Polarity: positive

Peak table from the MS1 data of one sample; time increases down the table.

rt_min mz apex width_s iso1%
15.66 718.739 1.2e1 4 -
15.66 559.502 1.2e1 4 -
15.67 566.568 6.1e1 8 -
15.67 540.556 4.0e1 6 -
15.67 664.674 3.2e1 6 -
15.67 593.581 3.0e1 5 -
15.67 537.534 2.8e1 3 -
15.67 589.561 2.5e1 6 -
15.67 110.020 1.9e1 9 -
15.67 113.963 1.1e1 6 -
15.68 608.612 5.9e1 39 -
15.68 538.538 5.6e1 16 -
15.68 522.500 4.9e1 11 -
15.68 565.565 2.7e1 3 -
15.68 529.254 2.6e1 5 -
15.68 689.667 1.4e1 6 -
15.68 533.500 1.3e1 6 -
15.69 594.596 5.6e1 4 -
15.69 662.669 3.6e1 4 -
15.69 560.523 3.4e1 8 -
15.69 541.548 2.5e1 7 -
15.69 546.505 2.5e1 7 -
15.69 554.562 5.3e1 10 -
15.69 582.589 5.0e1 9 -
15.69 524.515 5.0e1 3 -
15.69 576.547 4.4e1 15 -
15.69 648.653 4.0e1 6 -
15.69 614.570 3.2e1 8 -
15.69 605.591 2.8e1 3 -
15.69 617.590 1.9e1 4 -
15.69 170.100 1.4e1 9 -
15.69 518.473 1.4e1 5 -
15.70 141.986 6.1e1 5 -
15.70 592.577 5.8e1 5 -
15.70 631.618 2.3e1 4 -
15.70 541.561 1.8e1 3 -
15.71 536.522 5.4e1 19 -
15.71 548.514 4.3e1 3 -
15.71 630.607 4.2e1 6 -
15.71 686.665 2.5e1 7 -
15.71 657.623 1.4e1 5 -
15.71 991.559 1.2e1 3 -
15.71 629.182 1.1e1 4 -
15.72 365.273 3.9e1 6 -
15.72 512.528 3.8e1 9 -
15.72 646.633 3.6e1 7 -
15.72 542.206 1.3e1 6 -
15.73 588.551 3.7e1 12 -
15.73 616.592 3.4e1 6 -
15.73 146.983 3.3e1 5 -
15.73 551.543 2.7e1 3 -
15.73 764.459 2.5e1 3 -
15.73 670.651 1.4e1 6 -
15.73 170.100 1.4e1 9 -
15.74 841.528 5.4e1 5 50
15.74 524.524 3.5e1 3 -
15.74 520.490 2.5e1 4 -
15.74 691.666 1.6e1 6 -
15.74 301.151 1.1e1 9 -
15.75 618.594 4.3e1 15 -
15.75 624.639 4.3e1 6 -
15.75 664.682 2.9e1 5 -
15.75 772.506 1.4e1 4 -
15.75 633.609 3.2e1 7 -
15.75 786.522 2.7e1 4 -
15.75 625.635 1.9e1 4 -
15.76 578.570 6.4e1 11 -
15.76 622.625 5.3e1 4 -
15.76 562.530 4.7e1 5 -
15.76 186.986 3.7e1 13 -
15.76 510.508 3.7e1 3 -
15.76 526.535 3.1e1 5 -
15.76 603.561 2.4e1 7 -
15.76 570.486 1.6e1 8 -
15.77 604.594 5.0e1 5 -
15.77 508.282 4.9e1 10 -
15.77 538.529 4.9e1 7 -
15.77 541.201 3.3e1 7 -
15.77 567.576 3.2e1 7 -
15.77 284.912 3.1e1 6 -
15.77 549.526 3.0e1 4 -
15.77 628.589 2.9e1 19 -
15.77 102.127 1.8e1 3 -
15.77 688.689 1.8e1 4 -
15.78 354.203 6.1e1 4 -
15.78 591.562 3.3e1 8 -
15.78 532.480 2.6e1 6 -
15.78 702.682 1.6e1 4 -
15.78 521.477 1.5e1 3 -
15.79 634.617 5.4e1 7 -
15.79 354.200 5.1e1 4 -
15.79 508.274 4.9e1 13 -
15.79 508.491 3.4e1 6 -
15.79 660.643 3.3e1 7 -
15.79 398.219 3.1e1 6 -
15.79 700.658 2.0e1 4 -
15.79 518.482 1.4e1 5 -
15.79 500.509 1.2e1 5 -
15.80 550.532 5.2e1 8 -
15.80 636.636 4.8e1 2 -
15.80 676.661 2.8e1 5 -
15.80 617.581 2.3e1 5 -
15.80 165.996 1.4e1 4 -
15.80 602.566 4.1e1 7 -
15.80 548.524 3.9e1 16 -
15.80 523.510 2.6e1 9 -
15.80 114.017 1.6e1 8 -
15.81 534.508 3.7e1 5 -
15.81 223.994 3.6e1 17 -
15.81 663.672 2.3e1 4 -
15.81 103.959 2.3e1 30 -
15.81 688.679 2.3e1 3 -
15.81 718.725 2.1e1 7 -
15.81 468.465 1.3e1 3 -
15.82 604.585 5.7e1 5 -
15.82 485.302 3.5e1 4 -
15.82 644.615 3.2e1 10 -
15.82 603.574 2.8e1 4 -
15.82 525.522 2.7e1 11 -
15.82 572.530 2.6e1 5 -
15.82 569.583 2.2e1 3 -
15.82 640.615 2.0e1 4 -
15.83 524.526 4.7e1 5 -
15.83 610.627 4.2e1 16 -
15.83 588.555 3.9e1 6 -
15.83 658.632 3.0e1 7 -
15.83 529.255 2.9e1 9 -
15.83 506.468 2.6e1 3 -
15.83 182.196 2.2e1 7 -
15.83 484.491 1.9e1 6 -
15.84 562.543 4.2e1 8 -
15.84 635.630 3.4e1 13 -
15.84 145.955 2.7e1 4 -
15.84 675.670 1.6e1 5 -
15.85 554.569 4.9e1 12 54
15.85 567.564 2.9e1 4 -
15.85 449.274 2.7e1 6 -
15.85 704.698 2.0e1 8 -
15.86 564.545 6.5e1 5 -
15.86 595.600 3.0e1 4 -
15.86 615.586 1.8e1 5 -
15.86 763.448 1.4e1 4 -
15.86 243.887 5.7e1 6 -
15.86 568.588 5.7e1 7 -
15.86 540.556 5.6e1 3 -
15.86 634.629 4.6e1 6 -
15.86 510.501 4.2e1 8 -
15.86 616.576 4.0e1 5 -
15.86 646.633 3.9e1 6 -
15.86 560.516 3.4e1 9 -
15.86 539.535 3.3e1 5 -
15.86 645.609 1.9e1 4 -
15.86 556.481 1.3e1 5 -
15.87 582.598 5.3e1 5 -
15.87 567.554 3.7e1 6 -
15.87 631.593 3.1e1 3 -
15.87 600.559 2.8e1 3 -
15.87 480.455 1.8e1 6 -
15.87 677.682 1.8e1 5 -
15.87 657.615 1.7e1 6 -
15.87 518.477 1.6e1 3 -
15.88 592.583 6.0e1 10 -
15.88 576.559 5.4e1 15 -
15.88 670.619 3.2e1 12 -
15.88 577.553 3.0e1 6 -
15.88 551.540 2.9e1 10 -
15.88 284.913 2.1e1 5 -
15.88 684.641 1.5e1 2 -
15.88 149.027 1.1e1 5 -
15.89 646.623 5.0e1 6 -
15.89 596.609 4.1e1 7 -
15.89 638.648 3.7e1 8 -
15.89 623.622 3.3e1 15 -
15.89 605.582 2.8e1 4 -
15.89 666.686 2.6e1 3 -
15.89 381.219 1.8e1 4 -
15.90 526.540 3.7e1 5 -
15.90 638.661 3.6e1 10 -
15.90 537.519 2.8e1 3 -
15.90 498.505 2.4e1 10 -
15.90 314.280 1.8e1 4 -
15.90 705.695 1.8e1 3 -
15.90 701.692 1.2e1 4 -
15.90 513.519 1.2e1 3 -
15.91 580.582 6.3e1 8 54
15.91 618.603 4.9e1 3 -
15.91 688.685 3.1e1 4 -
15.91 637.648 2.7e1 10 -
15.91 698.675 1.6e1 5 -
15.91 550.539 6.3e1 11 -
15.91 624.639 4.8e1 5 -
15.91 113.017 4.5e1 13 -
15.91 406.339 3.9e1 6 -
15.91 553.556 2.8e1 5 -
15.91 547.511 1.9e1 6 -
15.91 475.234 1.4e1 5 -
15.91 927.269 1.3e1 4 -
15.91 465.273 1.2e1 5 -
15.92 660.656 4.2e1 3 -
15.92 522.506 3.4e1 12 -
